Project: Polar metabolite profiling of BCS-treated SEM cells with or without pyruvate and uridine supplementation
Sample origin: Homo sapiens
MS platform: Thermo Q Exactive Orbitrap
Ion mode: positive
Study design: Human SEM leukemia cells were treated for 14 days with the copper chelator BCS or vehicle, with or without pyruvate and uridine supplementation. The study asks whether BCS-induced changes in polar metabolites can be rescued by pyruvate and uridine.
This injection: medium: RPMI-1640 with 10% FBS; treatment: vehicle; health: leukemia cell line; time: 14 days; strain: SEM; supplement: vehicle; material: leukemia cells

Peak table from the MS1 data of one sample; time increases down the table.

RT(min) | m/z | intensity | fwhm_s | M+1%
2.58 | 256.226 | 5.2e4 | 91 | -
2.58 | 731.570 | 5.0e4 | 20 | -
2.58 | 506.255 | 4.5e4 | 12 | -
2.58 | 197.153 | 4.3e4 | 44 | -
2.61 | 149.070 | 3.8e5 | 15 | -
2.61 | 234.076 | 2.8e5 | 56 | -
2.61 | 172.096 | 2.5e5 | 15 | -
2.61 | 159.185 | 7.1e4 | 84 | -
2.61 | 144.101 | 6.5e4 | 81 | -
2.61 | 254.107 | 4.2e4 | 38 | -
2.63 | 235.168 | 6.0e4 | 215 | -
2.63 | 725.551 | 5.4e4 | 23 | -
2.63 | 297.241 | 5.2e4 | 12 | -
2.63 | 230.247 | 3.9e4 | 38 | -
2.66 | 332.329 | 3.8e5 | 29 | 26
2.66 | 125.071 | 1.5e5 | 66 | -
2.66 | 457.301 | 5.8e4 | 72 | -
2.66 | 482.403 | 4.4e4 | 26 | -
2.68 | 311.184 | 4.9e4 | 54 | -
2.68 | 219.174 | 4.9e4 | 51 | -
2.68 | 279.179 | 4.9e4 | 39 | -
2.68 | 75.055 | 4.7e4 | 41 | -
2.68 | 116.107 | 4.4e4 | 12 | -
2.68 | 327.076 | 4.3e4 | 44 | -
2.71 | 208.015 | 4.2e5 | 24 | -
2.71 | 210.012 | 1.2e5 | 27 | -
2.71 | 206.138 | 7.9e4 | 35 | -
2.71 | 515.410 | 7.8e4 | 74 | -
2.71 | 722.503 | 6.9e4 | 76 | -
2.71 | 258.096 | 6.8e4 | 24 | -
2.71 | 112.075 | 6.1e4 | 75 | -
2.71 | 203.061 | 5.9e4 | 54 | -
2.71 | 187.082 | 5.3e4 | 9 | -
2.71 | 283.077 | 5.0e4 | 20 | -
2.71 | 87.104 | 4.5e4 | 18 | -
2.73 | 127.050 | 2.6e5 | 12 | -
2.73 | 229.070 | 6.9e4 | 12 | -
2.73 | 107.070 | 6.3e4 | 53 | -
2.73 | 299.950 | 6.2e4 | 20 | -
2.73 | 213.123 | 5.2e4 | 29 | -
2.73 | 246.133 | 4.6e4 | 27 | -
2.73 | 283.174 | 3.9e4 | 32 | -
2.76 | 89.059 | 4.4e5 | 17 | -
2.76 | 284.933 | 1.0e5 | 39 | -
2.76 | 228.047 | 8.8e4 | 14 | -
2.76 | 110.060 | 5.9e4 | 20 | -
2.76 | 95.060 | 4.2e4 | 11 | -
2.76 | 157.133 | 4.2e4 | 39 | -
2.78 | 170.044 | 2.9e5 | 18 | -
2.78 | 165.048 | 1.1e5 | 12 | -
2.78 | 116.016 | 5.8e4 | 8 | -
2.78 | 514.929 | 5.8e4 | 26 | -
2.78 | 370.043 | 4.1e4 | 15 | -
2.78 | 684.194 | 3.9e4 | 12 | -
2.81 | 268.959 | 4.1e5 | 44 | -
2.81 | 188.055 | 1.7e5 | 20 | -
2.81 | 202.143 | 1.3e5 | 42 | -
2.81 | 124.063 | 1.3e5 | 15 | -
2.81 | 243.054 | 5.4e4 | 32 | -
2.81 | 294.204 | 5.4e4 | 20 | -
2.81 | 261.120 | 4.0e4 | 21 | -
2.81 | 242.211 | 3.9e4 | 18 | -
2.81 | 285.205 | 3.8e4 | 36 | -
2.83 | 130.086 | 3.5e5 | 20 | -
2.83 | 366.073 | 2.4e5 | 27 | 18
2.83 | 568.988 | 2.1e5 | 21 | 26
2.83 | 432.037 | 2.1e5 | 20 | -
2.83 | 131.081 | 1.0e5 | 15 | -
2.83 | 402.355 | 7.6e4 | 29 | -
2.83 | 202.107 | 6.5e4 | 56 | -
2.83 | 448.990 | 5.3e4 | 21 | -
2.83 | 386.975 | 5.1e4 | 11 | -
2.83 | 256.081 | 5.0e4 | 6 | -
2.83 | 300.142 | 4.9e4 | 17 | -
2.83 | 155.117 | 4.8e4 | 17 | -
2.83 | 343.293 | 4.2e4 | 35 | -
2.83 | 214.252 | 4.0e4 | 11 | -
2.86 | 444.377 | 1.5e5 | 96 | -
2.86 | 433.028 | 6.5e4 | 29 | -
2.86 | 136.100 | 5.3e4 | 11 | -
2.86 | 157.097 | 4.8e4 | 60 | -
2.86 | 171.076 | 4.7e4 | 17 | -
2.86 | 131.117 | 4.1e4 | 44 | -
2.86 | 207.137 | 4.1e4 | 20 | -
2.88 | 100.075 | 2.6e5 | 54 | -
2.88 | 86.060 | 1.2e5 | 96 | -
2.88 | 206.066 | 8.6e4 | 18 | -
2.88 | 213.087 | 6.5e4 | 15 | -
2.88 | 537.165 | 5.0e4 | 29 | -
2.88 | 314.340 | 4.8e4 | 17 | -
2.88 | 339.343 | 4.4e4 | 35 | -
2.88 | 294.053 | 4.3e4 | 15 | -
2.88 | 173.132 | 3.8e4 | 17 | -
2.91 | 296.097 | 4.8e5 | 15 | 11
2.91 | 96.044 | 5.6e4 | 27 | -
2.91 | 136.075 | 4.7e4 | 35 | -
2.93 | 265.070 | 2.6e5 | 11 | -
2.93 | 157.169 | 2.2e5 | 50 | -
2.93 | 197.044 | 1.7e5 | 20 | -
2.93 | 144.065 | 6.2e4 | 48 | -
2.96 | 202.180 | 3.4e5 | 21 | -
2.96 | 208.154 | 2.8e5 | 15 | -
2.96 | 169.097 | 8.9e4 | 39 | -
2.96 | 164.143 | 7.7e4 | 91 | -
2.96 | 132.065 | 7.6e4 | 30 | -
2.96 | 199.107 | 6.1e4 | 21 | -
2.96 | 170.081 | 4.8e4 | 8 | -
2.96 | 133.101 | 4.1e4 | 36 | -
2.96 | 238.089 | 3.9e4 | 33 | -
2.98 | 201.086 | 3.8e5 | 8 | -
2.98 | 74.060 | 1.6e5 | 17 | -
2.98 | 118.049 | 1.4e5 | 11 | -
2.98 | 190.049 | 9.2e4 | 72 | -
2.98 | 134.081 | 8.0e4 | 17 | -
2.98 | 217.092 | 6.6e4 | 8 | -
2.98 | 113.071 | 6.4e4 | 9 | -
2.98 | 89.071 | 6.3e4 | 6 | -
2.98 | 212.127 | 4.6e4 | 32 | -
2.98 | 278.073 | 4.5e4 | 8 | -
3.01 | 256.092 | 2.6e5 | 17 | -
3.01 | 475.072 | 1.6e5 | 20 | -
3.01 | 128.051 | 7.1e4 | 6 | -
3.01 | 174.076 | 6.7e4 | 21 | -
3.01 | 72.044 | 4.5e4 | 9 | -
3.01 | 184.096 | 4.2e4 | 44 | -
3.01 | 370.043 | 4.1e4 | 8 | -
3.04 | 83.060 | 4.7e5 | 15 | -
3.04 | 419.013 | 1.6e5 | 21 | -
3.04 | 355.979 | 5.4e4 | 20 | -
3.04 | 190.097 | 4.6e4 | 11 | -
3.06 | 158.117 | 6.0e5 | 15 | 9
3.06 | 248.077 | 4.6e5 | 15 | 11
3.06 | 537.019 | 6.7e4 | 42 | -
3.06 | 233.914 | 5.9e4 | 18 | -
3.09 | 355.061 | 2.2e5 | 17 | -
3.09 | 225.123 | 4.3e4 | 12 | -
3.11 | 761.983 | 1.5e5 | 24 | 34
3.11 | 504.886 | 7.4e4 | 17 | -
3.11 | 180.065 | 5.7e4 | 15 | -
3.11 | 103.955 | 5.2e4 | 26 | -
3.11 | 235.912 | 5.1e4 | 15 | -
3.11 | 430.995 | 4.5e4 | 12 | -
3.11 | 476.075 | 4.3e4 | 14 | -
3.11 | 212.149 | 4.0e4 | 15 | -
3.14 | 200.055 | 1.1e5 | 17 | -
3.14 | 271.091 | 9.0e4 | 17 | -
3.14 | 218.080 | 6.2e4 | 23 | -
3.14 | 218.138 | 4.3e4 | 23 | -
3.16 | 104.070 | 4.7e5 | 72 | -
3.16 | 90.055 | 9.7e4 | 14 | -
3.16 | 216.050 | 6.6e4 | 24 | -
3.16 | 304.083 | 6.4e4 | 9 | -
3.16 | 169.133 | 6.3e4 | 21 | -
3.16 | 204.086 | 5.8e4 | 18 | -
3.19 | 232.117 | 2.3e5 | 22 | -
3.19 | 167.092 | 1.9e5 | 14 | -
3.19 | 203.175 | 1.6e5 | 42 | -
3.19 | 156.065 | 1.4e5 | 51 | -
3.19 | 120.065 | 1.0e5 | 29 | -
3.19 | 399.062 | 7.6e4 | 30 | -
3.19 | 235.059 | 6.0e4 | 12 | -
3.19 | 693.985 | 5.4e4 | 17 | -
3.19 | 286.127 | 4.8e4 | 17 | -
3.19 | 766.939 | 4.0e4 | 11 | -
3.21 | 247.166 | 2.7e5 | 77 | -
3.21 | 192.086 | 1.2e5 | 14 | -
3.21 | 215.138 | 4.2e4 | 27 | -
3.21 | 288.106 | 4.0e4 | 12 | -
3.24 | 188.128 | 4.5e5 | 32 | 10
3.24 | 246.169 | 4.1e5 | 24 | -
3.24 | 170.092 | 1.7e5 | 15 | -
3.24 | 124.112 | 1.6e5 | 32 | -
3.24 | 942.810 | 1.5e5 | 21 | 40
3.24 | 631.023 | 8.3e4 | 16 | -
3.24 | 189.196 | 7.5e4 | 115 | -
3.24 | 472.913 | 6.3e4 | 21 | -
3.24 | 142.061 | 6.2e4 | 9 | -
3.24 | 200.091 | 5.6e4 | 10 | -
3.24 | 233.174 | 4.6e4 | 36 | -
3.24 | 198.076 | 4.5e4 | 12 | -
3.24 | 216.159 | 4.2e4 | 23 | -
3.26 | 142.122 | 3.6e5 | 33 | -
3.26 | 250.093 | 1.3e5 | 13 | -
3.26 | 188.091 | 7.6e4 | 28 | -
3.26 | 136.086 | 7.4e4 | 22 | -
3.26 | 263.095 | 6.0e4 | 15 | -
3.26 | 165.113 | 4.1e4 | 16 | -
3.26 | 159.076 | 4.0e4 | 21 | -
3.29 | 313.101 | 1.8e5 | 16 | -
3.29 | 455.176 | 1.5e5 | 41 | -
3.29 | 97.076 | 8.0e4 | 16 | -
3.29 | 135.080 | 7.8e4 | 46 | -
3.29 | 164.066 | 5.9e4 | 25 | -
3.29 | 172.169 | 3.8e4 | 27 | -
3.31 | 240.086 | 3.4e5 | 19 | 19
3.31 | 187.071 | 8.8e4 | 16 | -
3.31 | 148.096 | 7.0e4 | 25 | -
3.31 | 758.211 | 6.3e4 | 36 | -
3.31 | 232.081 | 5.3e4 | 12 | -
3.31 | 247.172 | 5.2e4 | 16 | -
